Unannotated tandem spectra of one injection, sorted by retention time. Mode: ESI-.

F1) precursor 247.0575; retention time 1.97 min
     Ion m/z    abundance
-------------------------
     176.088          150
     165.062          300
     165.054          450
     161.066          150
     147.051          150
     147.044          999
     119.047          150
     103.053          450
      96.959          150
      91.055          150
      80.969          300
      72.990          150
      41.996          150

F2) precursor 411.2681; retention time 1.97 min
     Ion m/z    abundance
-------------------------
     377.285          375
     376.022          187
     375.023          999
     365.285          187
     354.061          281
     354.040          187
     353.050          762
     353.023          187
     351.204           94
     333.292          865
     329.234          187
     305.286           94
     276.271           94
     271.062           94
     244.102           94
     244.082           94
     223.091          187
     212.076           94
     212.065          187
     169.064           94
     168.068           94
     147.037           94
     115.038           94
     113.040          187
      74.022           94
      61.989          187

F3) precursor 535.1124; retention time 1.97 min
     Ion m/z    abundance
-------------------------
     450.089          250
     390.999          250
     377.277          250
     375.028          250
     375.017          250
     365.275          250
     365.108          250
     353.039          500
     333.282          749
     305.286          250
     289.099          250
     287.134          749
     282.252          500
     281.238          500
     281.228          250
     250.054          250
     201.018          500
     192.052          999
     179.025          250
     169.094          250
     146.964          250
     107.050          250
      61.988          250

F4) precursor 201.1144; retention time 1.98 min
     Ion m/z    abundance
-------------------------
     147.042          500
     121.027          500
      96.964          500
      77.040          500
      61.987          500
      59.015          999
      41.002          500

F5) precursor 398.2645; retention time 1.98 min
     Ion m/z    abundance
-------------------------
     365.269          333
     352.026          333
     338.246          999
     338.225          333
     321.282          333
     320.227          333
     264.265          333
     192.052          333
     171.102          333
     132.049          333
      74.030          666
      59.017          666

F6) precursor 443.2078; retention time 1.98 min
     Ion m/z    abundance
-------------------------
     399.121          100
     398.038          201
     398.016          201
     397.024          999
     385.244          100
     369.139          100
     365.310          100
     351.257          100
     350.022          100
     327.139          100
     321.289          100
     316.062          201
     192.048          201
     147.049          100
     146.972          100
      61.983          100
      59.012          100

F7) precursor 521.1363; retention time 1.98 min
     Ion m/z    abundance
-------------------------
     503.097          250
     436.287          250
     428.201          250
     398.024          250
     353.036          250
     351.262          250
     289.097          250
     281.245          749
     192.060          250
     192.050          999
     165.051          250
      74.005          250
      61.990          500
      61.982          250

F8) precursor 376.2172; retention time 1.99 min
     Ion m/z    abundance
-------------------------
     340.203          500
     272.070          500
      61.989          999
      59.016          500

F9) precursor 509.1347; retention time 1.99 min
     Ion m/z    abundance
-------------------------
     427.283          200
     393.298          200
     387.105          200
     365.272          400
     365.119          200
     353.271          200
     321.309          200
     321.297          400
     298.014          200
     287.146          400
     287.124          799
     284.265          200
     281.243          999
     258.052          200
     255.110          400
     169.099          400
     157.079          200
     149.051          200

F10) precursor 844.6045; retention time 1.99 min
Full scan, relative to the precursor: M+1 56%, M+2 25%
     Ion m/z    abundance
-------------------------
     844.593           98
     771.579          112
     770.560          999
     768.545          152
     281.252          130
      61.988           32

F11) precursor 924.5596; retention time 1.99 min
     Ion m/z    abundance
-------------------------
     924.548           40
     845.598           27
     844.589          124
     844.548           40
     844.515           27
     785.509           27
     771.598           27
     771.575           78
     770.560          999
     768.572           27
     768.537           40
     744.545           27
     730.513           27
     281.247           86
     179.035           27
     165.049           54

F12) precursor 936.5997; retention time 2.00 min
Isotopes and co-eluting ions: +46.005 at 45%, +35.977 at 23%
     Ion m/z    abundance
-------------------------
     936.597          999
     924.651          141
     924.595          141
     924.540          141
     844.585           71
     771.555           71
     770.591           71
     770.564          212
     770.525          212
     742.552          212
     742.533          141
     203.025           71
     180.033           71
     180.001           71
     179.035          444
     165.056           71
     146.960           71

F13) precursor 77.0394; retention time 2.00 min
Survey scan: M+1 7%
     Ion m/z    abundance
-------------------------
      59.969          999

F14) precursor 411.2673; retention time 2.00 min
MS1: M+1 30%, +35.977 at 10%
     Ion m/z    abundance
-------------------------
     377.274          599
     376.020          200
     375.026          799
     365.275          400
     353.039          599
     351.246          200
     339.260          200
     333.285          999
     329.088          200
     307.266          599
     279.276          400
     241.062          200
     121.025          200
     111.050          200
      74.021          400

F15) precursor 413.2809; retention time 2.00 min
     Ion m/z    abundance
-------------------------
     379.288          666
     377.274          666
     377.028          666
     375.026          999
     367.286          333
     365.269          333
     354.038          333
     353.052          666
     335.301          999
     333.290          999
     276.274          666
     266.288          333
     266.276          666
     174.046          333
      74.022          666
      59.015          666
      42.000          333

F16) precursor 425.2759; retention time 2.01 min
     Ion m/z    abundance
-------------------------
     381.107          274
     347.291          137
     287.138          274
     192.046          999
     173.980          137
     169.099          274
     119.952          137
     114.035          137
      92.933          137

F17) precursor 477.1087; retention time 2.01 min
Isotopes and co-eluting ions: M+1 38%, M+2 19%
     Ion m/z    abundance
-------------------------
     425.243          126
     309.274          126
     287.143          378
     255.104          126
     192.044          999
     192.031          126
     171.066          252
     115.037          126
     114.034          126
      74.003          252

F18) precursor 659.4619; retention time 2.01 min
     Ion m/z    abundance
-------------------------
     287.134          500
     281.243          500
     255.232          500
     192.054          999
     168.043          500

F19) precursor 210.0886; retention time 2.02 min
     Ion m/z    abundance
-------------------------
      61.987          999

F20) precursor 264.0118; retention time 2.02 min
     Ion m/z    abundance
-------------------------
     192.021          500
     178.047          500
      61.994          999

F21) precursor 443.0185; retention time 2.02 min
     Ion m/z    abundance
-------------------------
     398.024          400
     397.024          999
     242.076          200
      61.987          200

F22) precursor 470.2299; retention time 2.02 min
     Ion m/z    abundance
-------------------------
     397.015          999
     351.259          500
     307.295          500
     307.273          999
     192.054          999
     192.042          500
      61.988          999

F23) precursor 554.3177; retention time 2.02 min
     Ion m/z    abundance
-------------------------
     554.312          999
     470.235          500
     375.028          500
     329.249          500
     329.231          500

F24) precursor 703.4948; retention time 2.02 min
     Ion m/z    abundance
-------------------------
     703.485          999
     419.266          500
     267.231          500
     255.236          500
     253.204          500
     241.217          500

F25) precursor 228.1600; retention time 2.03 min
     Ion m/z    abundance
-------------------------
     177.023          333
     167.157          333
     167.142          333
     150.056          333
     148.024          999
      96.996          333
      96.957          333
      79.954          333
      74.007          333
      69.009          666
      61.988          666

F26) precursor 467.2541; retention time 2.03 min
     Ion m/z    abundance
-------------------------
     399.247          250
     365.261          500
     351.262          500
     321.304          500
     321.289          999
     320.293          250
     307.283          250
     307.266          250
     252.275          250
     152.997          250
     111.017          500

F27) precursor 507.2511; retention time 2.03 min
     Ion m/z    abundance
-------------------------
     351.254          333
     282.257          999
     281.254          333
     281.240          666
     269.249          333
     192.040          333
     119.949          333
      61.986          333

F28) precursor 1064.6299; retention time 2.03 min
     Ion m/z    abundance
-------------------------
    1064.617          154
     881.636           77
     881.599           77
     881.570           77
     881.520           77
     881.499          116
     880.602          373
     880.573          193
     880.469           39
     852.533           77
     818.543           39
     806.515           39
     770.591           77
     745.538          116
     744.602           39
     744.583          154
     744.537          999
     742.181           39
     716.499           77
     333.087          154
     289.094           39
     282.250           39
     192.042          154
     146.959           39
     121.036           39
     121.028          154
     119.945           39

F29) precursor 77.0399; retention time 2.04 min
     Ion m/z    abundance
-------------------------
      59.969          999

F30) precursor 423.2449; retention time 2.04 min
     Ion m/z    abundance
-------------------------
     351.260          200
     287.136          799
     277.013          200
     256.122          400
     255.232          799
     255.111          200
     215.990          799
     192.048          999
     174.058          599
     171.991          200
     169.098          799
     167.016          400
     149.063          400
     146.967          200
     121.032          200
     117.033          200
     114.039          400
      90.936          599
      80.052          200
      74.022          200
      61.991          200

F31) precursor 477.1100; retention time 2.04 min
     Ion m/z    abundance
-------------------------
     311.081           75
     289.107          150
     287.146           75
     287.132          224
     284.270           75
     281.250           75
     281.047           75
     255.225          299
     215.988           75
     192.046          999
     174.056           75
     171.051           75
     169.092           75
     149.065           75
      74.004          543
      71.992           75

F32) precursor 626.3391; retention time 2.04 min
     Ion m/z    abundance
-------------------------
     552.306          500
     327.218          250
     287.141          250
     192.046          999

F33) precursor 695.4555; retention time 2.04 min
     Ion m/z    abundance
-------------------------
     695.466          999
     552.320          500
     391.214          500

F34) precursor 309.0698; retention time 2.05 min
     Ion m/z    abundance
-------------------------
     165.062          500
     165.055          999
     147.042          999
     119.044          500
     103.056          500
      96.956          500
      79.955          500
      59.015          500

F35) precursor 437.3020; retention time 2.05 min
     Ion m/z    abundance
-------------------------
     405.282          157
     375.026          314
     353.050          999
     353.024          157
     147.048          157
     110.983          157
      78.962          157
      61.983          157

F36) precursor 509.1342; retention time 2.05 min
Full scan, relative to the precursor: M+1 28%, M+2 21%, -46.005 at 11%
     Ion m/z    abundance
-------------------------
     509.130          200
     437.298          599
     437.274          400
     365.111          200
     355.083          200
     355.062          200
     353.042          200
     311.093          400
     302.054          200
     287.136          599
     284.251          200
     281.255          999
     281.050          400
     255.122          200
     174.052          599
     169.096          400
     158.029          400
     149.058          200
     114.046          200
     114.039          400

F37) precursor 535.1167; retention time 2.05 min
     Ion m/z    abundance
-------------------------
     509.288          333
     509.279          999
     437.313          333
     437.277          333
     375.026          333
     355.070          333
     289.087          333
     287.132          666
     281.250          666
     255.239          333
     250.046          333
     201.009          333
     192.060          333
     192.048          666
     169.098          333
     158.024          333
     149.062          333
     146.957          333
      44.999          333

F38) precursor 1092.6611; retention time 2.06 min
     Ion m/z    abundance
-------------------------
    1092.648          209
     852.572          157
     852.539          157
     778.590           52
     778.543           52
     745.577           52
     745.539          157
     744.553          999
     744.488          103
     717.527          105
     716.538          209
     716.500          209
     716.485          105
     480.305           52
     333.093          105
     281.241           52
     255.234          157
     192.050          157
     121.028          105

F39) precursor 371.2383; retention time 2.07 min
     Ion m/z    abundance
-------------------------
     293.262          999
      59.013          999

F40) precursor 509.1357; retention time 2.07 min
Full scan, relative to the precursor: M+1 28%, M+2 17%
     Ion m/z    abundance
-------------------------
     375.031          200
     355.070          200
     353.044          200
     311.095          200
     302.035          200
     287.139          999
     281.240          799
     281.054          200
     227.033          200
     169.101          400
     152.999          200
     149.061          200
     137.067          200
     114.041          200
     111.057          200

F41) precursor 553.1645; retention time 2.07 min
     Ion m/z    abundance
-------------------------
     393.303          666
     355.080          333
     355.059          333
     346.064          333
     287.131          999
     284.243          333
     281.245          999
     255.101          333
     165.056          333
     114.032          333

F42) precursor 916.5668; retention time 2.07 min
     Ion m/z    abundance
-------------------------
     818.580          129
     759.531           26
     745.546           61
     744.545          999
     281.247          103

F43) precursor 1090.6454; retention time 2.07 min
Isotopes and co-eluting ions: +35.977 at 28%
     Ion m/z    abundance
-------------------------
    1090.633          920
     916.666          368
     916.589          368
     916.538          552
     818.556          184
     745.546          184
     744.557          999
     744.526          552
     743.537          368
     742.576          184
     716.537          368
     333.098          552
     333.082          368
     289.090          184
     192.050          368

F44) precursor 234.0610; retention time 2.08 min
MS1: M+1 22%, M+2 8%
     Ion m/z    abundance
-------------------------
     191.039          666
     164.056          333
     164.045          333
     162.095          333
     162.039          333
     145.050          333
     134.020          333
     119.042          333
      77.045          333
      74.008          999
      71.992          999
      61.993          333
      61.987          333
      41.012          333

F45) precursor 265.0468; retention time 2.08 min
     Ion m/z    abundance
-------------------------
     238.074           22
     234.153           22
     222.993           22
     205.153           22
     183.138           22
     183.005           22
     180.029           45
     179.063           22
     175.987           45
     173.091           45
     161.082           22
     149.091           67
     147.046           22
     144.047           22
     121.030          999
     116.069           22
      96.963          903
      91.025           22
      91.017           22
      87.011           45
      79.955           67
      77.041          577
      72.082           22
      63.965           45
      61.989          429
      59.014           67
      57.976           22
      41.997           22

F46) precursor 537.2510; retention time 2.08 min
     Ion m/z    abundance
-------------------------
     537.253          999
     493.234          250
     464.300          250
     393.237          250
     353.039          250
     299.138          749
     289.094          250
     285.121          250
     265.143          250
     255.149          250
     253.128          250
     241.139          250
     238.085          250
     194.055          250
     192.046          999
     121.028          500
      96.956          250
      77.039          250
      74.002          250
      61.986          250

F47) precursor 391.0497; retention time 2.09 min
     Ion m/z    abundance
-------------------------
     391.052           29
     289.104           73
     271.074           44
     255.236           82
     250.010           58
     193.054           44
     192.050          999
     171.060          269
     117.032           29
      78.963           29
      74.007          591
      71.991           58
      59.017           58

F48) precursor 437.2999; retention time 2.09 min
     Ion m/z    abundance
-------------------------
     437.295          999
     405.295           61
     405.273           93
     375.048           61
     375.031           61
     353.045          880
     283.256           32
     281.057           32
     269.252           61
     255.110           32
     244.124           32
     236.099           32
     213.063           32
     192.048          153
     175.055           61
     174.067           61
     174.054          122
     165.051           32
     152.997           61
     135.032           61
     120.971           32
     119.950           32
     110.985          153
     104.955           32
      87.019           32
      78.958           93
      61.991           61
      59.016           93

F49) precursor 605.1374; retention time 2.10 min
     Ion m/z    abundance
-------------------------
     571.245          343
     555.312          343
     531.328          343
     531.303          343
     464.085          343
     461.253          343
     437.298          999
     375.042          343
     355.083          343
     355.065          343
     311.086          343
     288.130          343
     287.134          343
     249.058          656
     193.046          343
     192.050          656
     143.074          343
     115.038          343
     110.983          343
      61.990          999
      59.014          343

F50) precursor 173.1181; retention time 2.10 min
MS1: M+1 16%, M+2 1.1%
     Ion m/z    abundance
-------------------------
     154.953          250
     136.938          749
     127.112          500
     109.030          250
     108.022          250
      98.956          250
      98.942          250
      93.035          250
      79.965          999
      76.974          500
      71.048          250

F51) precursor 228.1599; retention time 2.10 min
     Ion m/z    abundance
-------------------------
     211.134          250
     177.027          250
     149.000          250
     148.025          999
      98.007          500
      79.957          500
      69.013          250
      69.005          250
      61.988          999
      59.016          250
      59.011          250

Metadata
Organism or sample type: Homo sapiens
Acquired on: ABI Sciex 6600 TripleTOF
Preparation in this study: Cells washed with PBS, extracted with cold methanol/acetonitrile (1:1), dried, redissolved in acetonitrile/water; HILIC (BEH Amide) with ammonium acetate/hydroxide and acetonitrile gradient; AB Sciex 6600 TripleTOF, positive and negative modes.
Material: Cultured cells
Genotype: circLARP2 knockout
Strain: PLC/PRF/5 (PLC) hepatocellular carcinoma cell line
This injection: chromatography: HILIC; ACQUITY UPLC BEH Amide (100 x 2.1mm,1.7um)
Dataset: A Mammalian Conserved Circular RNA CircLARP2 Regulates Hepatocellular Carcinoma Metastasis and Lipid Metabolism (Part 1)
